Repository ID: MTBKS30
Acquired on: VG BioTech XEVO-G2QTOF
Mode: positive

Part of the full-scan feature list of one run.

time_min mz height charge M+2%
0.77 68.981 1.4e2 - -
1.35 438.971 5.2e1 - -
1.38 155.951 3.1e1 - -
1.50 201.957 2.2e2 - -
11.90 102.128 5.4e1 - -
